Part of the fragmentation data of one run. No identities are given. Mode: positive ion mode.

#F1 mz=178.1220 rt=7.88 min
178.125 100
119.051 17
131.006 8
151.109 7
159.003 7
167.018 7
117.954 7

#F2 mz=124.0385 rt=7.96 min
124.041 100
90.947 13
107.059 11
113.950 8

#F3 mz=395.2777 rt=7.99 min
395.280 100
376.403 14
337.201 12
257.235 11
193.037 10
303.026 10
178.046 9
190.067 9
368.105 9
98.103 9
151.113 9
164.128 9
369.425 8
391.164 8

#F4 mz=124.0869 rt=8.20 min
124.086 100
95.086 10

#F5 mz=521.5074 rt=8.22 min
184.074 100
507.500 22
185.079 13
214.064 12
424.987 12
317.932 10
142.939 9
355.226 9
222.121 9
147.117 8
186.983 8
332.140 8
256.969 8
180.885 8

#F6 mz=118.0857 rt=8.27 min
118.086 100
118.053 10
117.958 4

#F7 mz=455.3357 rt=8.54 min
455.337 100
314.248 8
357.070 8
403.804 8
205.128 7
313.191 7
413.315 7
438.740 7
369.205 7
157.086 6
436.304 6
442.193 6
112.118 6
414.743 6

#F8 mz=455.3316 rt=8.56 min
455.333 100
115.034 13
338.186 8
414.699 7
109.105 7
297.147 6
323.148 6
341.265 6
360.208 6
198.042 6
357.008 6
435.267 6
416.285 6
86.029 5

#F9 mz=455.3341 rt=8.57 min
455.332 100
115.032 13
453.332 8
151.109 8
281.139 8
371.204 7
383.061 7
322.306 6
335.189 6
381.174 6
448.661 6
337.218 6
413.819 6
143.098 6

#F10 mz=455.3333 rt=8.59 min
455.334 100
357.231 13
198.971 12
200.108 11
313.110 10
384.252 10
304.672 10
305.160 10
111.076 9
142.934 9
398.255 9
437.267 9
295.984 8
298.705 8

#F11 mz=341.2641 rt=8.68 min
341.266 100
292.964 11
132.084 10
317.055 10
312.193 9
121.087 8
163.077 8
154.938 7
279.176 7
289.165 7
130.931 6
135.000 6
337.414 6
123.115 6

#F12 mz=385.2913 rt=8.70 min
385.290 100
373.231 26
383.234 14
310.317 14
230.147 11
356.216 11
82.942 10
202.112 10
218.116 10
319.145 10
333.195 10
370.335 9
187.128 9
231.018 9

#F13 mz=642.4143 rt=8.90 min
220.037 100
642.410 89
274.070 84
238.047 45
369.352 39
122.058 25
370.357 24
215.186 22
371.272 19
361.205 18
474.672 18
551.306 17
374.726 16
639.293 15

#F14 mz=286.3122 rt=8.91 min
286.310 100
270.242 15
90.976 13
154.941 13
238.963 13
284.336 13
125.058 12
145.074 12
95.087 11
222.910 8
266.034 7

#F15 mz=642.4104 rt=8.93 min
220.038 100
274.068 79
642.405 61
238.049 25
438.281 21
147.119 21
583.051 19
551.241 19
432.231 17
551.318 15
425.307 15
462.185 15
341.254 14
554.876 13

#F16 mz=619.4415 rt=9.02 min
619.437 100
444.201 7
140.151 5
355.226 5
443.178 5
552.617 5
406.769 5
343.187 5
393.334 5
151.149 5
572.812 5
250.048 4
319.204 4
189.161 4

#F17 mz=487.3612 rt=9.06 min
487.362 100
197.079 26
485.321 21
241.196 9
198.084 7
335.265 6
289.004 6
338.198 5
81.071 5
140.068 4
289.803 4
342.698 4
261.098 4
193.071 4

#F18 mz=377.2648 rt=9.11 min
377.267 100
375.264 12
195.124 11
367.145 11
250.127 8
196.043 8
345.413 8
232.994 7
342.173 7
172.122 7
250.089 7
196.137 7
219.088 6
203.140 6

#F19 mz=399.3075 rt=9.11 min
399.306 100
392.346 9
382.325 9
381.238 8
272.976 7
246.919 7
272.884 7
329.118 6
383.301 6
109.096 5
115.088 5
128.050 5
348.750 5
381.366 5

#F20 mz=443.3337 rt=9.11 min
443.336 100
339.240 11
420.040 9
339.209 8
300.684 8
396.902 7
105.066 7
244.166 7
95.011 6
292.133 6
272.104 6
395.106 6
230.072 6
441.242 6

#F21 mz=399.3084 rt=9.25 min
399.308 100
204.194 12
291.103 11
114.092 10
319.201 10
199.080 9
226.217 9
377.166 9
197.029 9
214.919 9
340.243 8
379.046 8
331.213 8
366.299 8

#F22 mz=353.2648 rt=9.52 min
353.266 100
331.227 9
245.226 8
286.200 8
240.151 7
114.094 6
179.148 6
314.217 6
351.253 6
263.238 6
300.078 6
89.040 5
267.246 5
292.973 5

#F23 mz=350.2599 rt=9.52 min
350.256 100
331.218 25
231.141 15
223.052 10
239.217 8
313.206 7
295.193 7
112.027 7
169.014 5
305.244 5
205.037 5
149.011 5
209.127 4
230.921 4

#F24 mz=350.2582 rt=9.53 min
350.257 100
331.213 11
313.207 9
149.013 8
130.999 8
295.198 7
97.861 6
109.102 5
112.029 5
348.260 5
132.009 3
211.137 3
184.065 3
231.145 3

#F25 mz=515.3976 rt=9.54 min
350.259 100
350.762 37
231.143 32
515.400 25
331.215 21
313.203 12
351.261 11
387.240 10
359.264 10
142.026 8
405.251 8
513.355 5
240.145 5
388.242 4

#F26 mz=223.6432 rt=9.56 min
149.010 100
203.128 33
200.980 16
171.017 14
222.113 14
81.071 13
98.975 11
165.055 11
184.982 11
167.022 9
184.025 9
188.132 5

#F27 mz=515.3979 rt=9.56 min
350.258 100
350.760 43
515.396 17
231.142 13
331.216 13
142.026 10
351.260 8
387.243 7
313.206 7
513.356 6
359.263 4
405.255 4
332.222 4
240.149 3

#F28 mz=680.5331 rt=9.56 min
350.258 100
353.266 83
515.395 64
515.897 45
350.759 37
354.270 15
231.143 12
516.400 12
331.216 10
351.262 8
387.241 8
240.151 7
313.207 6
223.050 5

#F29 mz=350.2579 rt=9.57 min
350.257 100
331.216 21
313.206 15
223.049 11
131.001 8
231.148 5
121.034 4
112.027 4
315.191 4
290.175 4
149.013 4
331.281 3
295.200 3
332.211 3

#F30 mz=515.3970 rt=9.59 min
350.257 100
350.757 43
515.394 30
231.140 15
142.025 15
331.215 13
351.261 10
149.013 10
313.206 9
85.101 9
387.248 9
223.047 8
112.028 6
513.351 6

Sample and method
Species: Mus musculus
Acquired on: maXis
Preparation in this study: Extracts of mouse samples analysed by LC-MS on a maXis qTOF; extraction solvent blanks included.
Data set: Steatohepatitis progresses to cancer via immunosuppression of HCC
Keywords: HCC, NAFLD, NASH
MassIVE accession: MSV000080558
